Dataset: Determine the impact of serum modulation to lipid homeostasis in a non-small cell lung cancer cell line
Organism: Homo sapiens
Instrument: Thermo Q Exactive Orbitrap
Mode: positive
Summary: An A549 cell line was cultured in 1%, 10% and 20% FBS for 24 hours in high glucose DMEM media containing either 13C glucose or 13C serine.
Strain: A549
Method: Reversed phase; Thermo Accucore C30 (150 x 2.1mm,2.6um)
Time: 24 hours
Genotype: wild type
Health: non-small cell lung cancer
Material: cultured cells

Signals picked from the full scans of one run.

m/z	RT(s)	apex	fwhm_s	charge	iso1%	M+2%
1159.389	1106	2.4e5	3	-	-	-
923.663	1106	1.9e5	3	-	-	-
1157.414	1106	1.9e5	5	-	-	-
1173.937	1106	1.8e5	4	-	-	-
729.552	1107	1.1e6	6	1	32	-
521.438	1107	3.8e5	14	-	-	-
784.114	1107	3.6e5	6	-	-	-
1161.897	1107	2.7e5	6	-	-	-
1180.923	1107	2.1e5	8	2	109	-
781.103	1108	3.4e5	6	-	-	-
1164.404	1108	3.0e5	9	2	112	-
1172.897	1108	2.7e5	7	-	-	-
1166.412	1108	2.2e5	9	-	-	-
714.573	1108	2.0e5	4	-	-	-
218.510	1108	1.5e5	6	-	-	-
1165.911	1108	4.4e5	9	-	-	-
692.559	1108	3.3e5	4	-	-	-
801.548	1108	3.1e5	18	-	-	-
815.596	1108	2.6e5	11	-	-	-
1168.920	1108	2.5e5	4	2	130	-
1183.428	1108	1.5e5	3	-	-	-
220.841	1108	1.3e5	5	-	-	-
220.057	1108	1.3e5	6	-	-	-
443.340	1108	1.1e5	4	-	-	-
570.571	1109	3.9e5	6	-	-	-
1162.397	1109	3.5e5	6	-	-	-
773.078	1109	2.9e5	8	1	79	-
1160.892	1109	2.9e5	5	-	-	-
672.487	1109	2.1e5	3	-	-	-
1177.913	1109	3.1e5	7	1	98	-
1173.401	1109	3.0e5	4	1	75	73
782.107	1109	2.6e5	8	-	-	-
747.572	1110	3.7e5	5	-	-	-
780.101	1110	3.2e5	6	-	-	-
824.613	1110	2.9e5	5	-	-	-
788.125	1110	2.9e5	5	-	-	-
785.120	1110	3.8e5	7	1	61	-
779.097	1110	3.3e5	8	-	-	-
396.295	1110	2.8e5	988	-	-	-
793.108	1110	2.6e5	5	-	-	-
795.115	1110	2.5e5	4	-	-	-
1170.888	1110	2.0e5	7	-	-	-
715.535	1110	2.0e5	5	-	-	-
823.628	1111	9.2e5	5	1	45	-
492.440	1111	5.7e5	11	-	-	-
807.603	1111	4.8e5	6	-	-	-
712.526	1111	3.3e5	7	-	-	-
827.623	1111	3.2e5	10	-	-	-
849.657	1111	3.2e5	5	-	-	-
1177.409	1111	2.5e5	5	-	-	-
593.559	1111	2.4e5	5	-	-	-
1175.905	1111	2.2e5	4	2	81	-
806.602	1112	3.6e5	10	-	-	-
535.557	1112	1.6e5	5	-	-	-
200.315	1112	1.5e5	6	-	-	-
520.435	1112	1.0e6	13	-	-	-
784.568	1112	7.0e5	13	-	-	-
741.553	1112	5.9e5	6	1	23	25
824.554	1112	4.4e5	6	1	42	-
827.642	1112	3.4e5	3	-	-	-
848.628	1112	2.9e5	10	-	-	-
885.614	1112	2.2e5	5	-	-	-
267.171	1112	1.8e5	9	-	-	-
821.621	1113	6.4e5	6	1	69	-
825.636	1113	5.6e5	5	-	-	-
756.551	1113	2.7e5	7	-	-	-
665.459	1113	4.6e5	11	-	-	-
827.564	1113	4.1e5	9	1	41	-
568.076	1113	3.5e5	2	-	-	-
607.390	1113	2.3e5	12	-	-	-
1098.636	1113	2.1e5	5	-	-	-
786.089	1113	1.7e5	6	-	-	-
798.254	1114	6.9e5	5	1	42	-
692.520	1114	6.7e5	6	1	40	-
806.360	1114	3.5e5	4	-	-	-
508.019	1114	2.8e5	3	-	-	-
384.295	1114	2.4e5	59	-	-	-
723.510	1114	2.2e5	6	-	-	-
862.630	1115	7.6e5	13	1	71	-
624.235	1115	3.9e5	8	-	-	-
1097.633	1115	3.2e5	6	-	-	-
672.487	1115	2.2e5	7	-	-	-
285.184	1115	1.4e5	5	-	-	-
805.356	1116	6.4e5	6	-	-	-
779.568	1116	5.5e5	6	1	34	50
778.564	1116	4.6e5	6	-	-	-
625.235	1116	3.1e5	5	-	-	-
844.641	1116	2.6e5	9	-	-	-
717.609	1116	2.2e5	7	-	-	-
857.684	1116	2.1e5	11	-	-	-
322.077	1116	1.3e5	9	-	-	-
726.563	1116	1.0e6	8	-	-	-
776.558	1116	8.3e5	8	-	-	-
743.623	1116	7.1e5	13	1	65	99
819.631	1116	4.6e5	3	-	-	-
759.574	1116	4.1e5	9	-	-	-
866.644	1116	3.9e5	8	-	-	-
749.644	1116	3.8e5	15	-	-	-
832.580	1116	3.7e5	9	1	55	-
869.653	1116	3.7e5	9	-	-	-
835.670	1116	3.5e5	10	1	72	-
580.528	1116	3.4e5	7	-	-	-
833.663	1116	2.9e5	11	-	-	-
719.617	1116	2.9e5	9	-	-	-
592.568	1116	2.7e5	7	-	-	-
881.694	1116	2.7e5	13	-	-	-
838.680	1116	1.9e5	6	-	-	-
716.607	1116	1.5e5	6	-	-	-
822.641	1117	9.4e5	9	-	-	-
840.628	1117	8.5e5	15	-	-	-
725.560	1117	7.8e5	8	-	-	-
740.612	1117	5.0e5	7	-	-	-
709.583	1117	4.4e5	12	1	59	-
877.680	1117	3.7e5	9	1	72	-
849.658	1117	2.8e5	13	-	-	-
875.674	1117	2.8e5	11	1	62	-
743.529	1117	2.1e5	5	-	-	-
589.558	1117	2.0e5	5	-	-	-
883.700	1117	1.7e5	3	-	-	-
873.667	1117	1.6e5	5	-	-	-
600.467	1117	1.2e5	5	-	-	-
740.520	1117	7.6e5	8	1	48	-
831.669	1117	4.9e5	6	-	-	-
620.564	1117	2.2e5	5	-	-	-
590.562	1117	1.9e5	5	-	-	-
588.555	1117	1.8e5	5	-	-	-
821.638	1118	8.5e5	7	-	-	-
741.615	1118	4.9e5	9	-	-	-
748.526	1118	2.4e5	13	-	-	-
835.591	1118	1.9e5	6	-	-	-
724.557	1118	1.1e6	7	-	-	-
753.583	1118	9.1e5	7	-	-	-
707.577	1118	6.7e5	10	1	33	-
867.647	1118	6.0e5	11	1	53	-
842.634	1118	6.0e5	15	-	-	-
865.640	1118	5.4e5	14	-	-	-
742.619	1118	4.1e5	10	-	-	-
772.526	1118	3.8e5	6	-	-	-
879.687	1118	3.5e5	10	1	52	-
837.677	1118	3.5e5	11	-	-	-
864.636	1118	3.1e5	15	-	-	-
608.550	1118	2.9e5	4	-	-	-
818.427	1118	2.9e5	55	-	-	-
675.507	1118	2.1e5	65	-	-	-
591.564	1118	1.9e5	8	-	-	-
870.657	1118	1.8e5	10	-	-	-
834.666	1118	1.8e5	5	-	-	-
752.580	1119	9.8e5	7	-	-	-
606.543	1119	7.6e5	6	1	38	-
746.634	1119	3.4e5	14	-	-	-
855.678	1119	3.2e5	28	-	-	-
721.623	1119	2.4e5	13	-	-	-
861.667	1119	1.9e5	6	-	-	-
850.661	1120	2.6e5	14	-	-	-
796.297	1120	2.6e5	5	-	-	-
623.310	1120	2.5e5	143	-	-	-
691.535	1120	2.2e5	5	-	-	-
723.630	1120	2.1e5	9	-	-	-
762.218	1120	1.6e5	6	-	-	-
749.588	1120	1.1e6	10	-	-	-
688.527	1120	9.2e5	7	1	54	-
893.662	1120	6.7e5	10	1	51	76
888.646	1120	5.3e5	10	1	59	-
674.504	1120	5.0e5	985	-	-	-
757.617	1120	3.7e5	10	-	-	-
839.683	1120	3.0e5	11	-	-	-
854.675	1120	2.7e5	14	-	-	-
897.677	1120	2.0e5	6	-	-	-
846.634	1120	1.4e5	5	-	-	-
762.630	1121	5.7e5	8	-	-	-
891.657	1121	5.2e5	10	1	74	-
807.649	1121	4.3e5	8	-	-	-
535.501	1121	1.4e5	6	-	-	-
759.622	1121	4.7e5	7	-	-	-
751.651	1121	1.9e5	14	-	-	-
848.654	1121	1.5e5	9	-	-	-
850.248	1121	1.2e5	4	-	-	-
714.542	1122	4.3e5	9	-	-	-
750.591	1122	4.0e5	9	-	-	-
522.507	1122	3.0e5	23	-	-	-
890.652	1122	2.9e5	10	-	-	-
758.620	1122	2.7e5	7	-	-	-
896.673	1122	2.5e5	9	-	-	-
905.704	1122	1.6e5	6	-	-	-
535.483	1122	1.4e5	17	-	-	-
630.544	1122	4.9e5	6	1	36	-
756.612	1122	3.3e5	11	-	-	-
666.638	1122	3.3e5	9	-	-	-
776.580	1123	1.1e6	6	1	68	-
797.581	1123	4.5e5	13	-	-	-
766.644	1123	3.1e5	21	-	-	-
755.608	1123	2.5e5	10	-	-	-
806.508	1123	2.2e5	7	-	-	-
324.201	1123	1.9e5	44	-	-	-
839.706	1123	1.8e5	15	-	-	-
338.216	1123	1.3e5	5	-	-	-
741.553	1124	1.1e6	6	1	38	27
715.546	1124	2.2e5	14	-	-	-
632.550	1124	1.6e5	3	-	-	-
820.640	1124	8.6e5	13	-	-	-
